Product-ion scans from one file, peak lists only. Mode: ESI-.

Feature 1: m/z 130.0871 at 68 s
<mz_array>87.0450 123.7178 130.0871</mz_array>
<intensity_array>19 1 100</intensity_array>

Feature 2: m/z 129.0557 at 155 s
<mz_array>50.8237 51.3718 89.1737 109.0737 111.3463 124.0277 125.6953 129.0556</mz_array>
<intensity_array>5 5 5 5 5 6 5 100</intensity_array>

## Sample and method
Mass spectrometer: Q Exactive Orbitrap
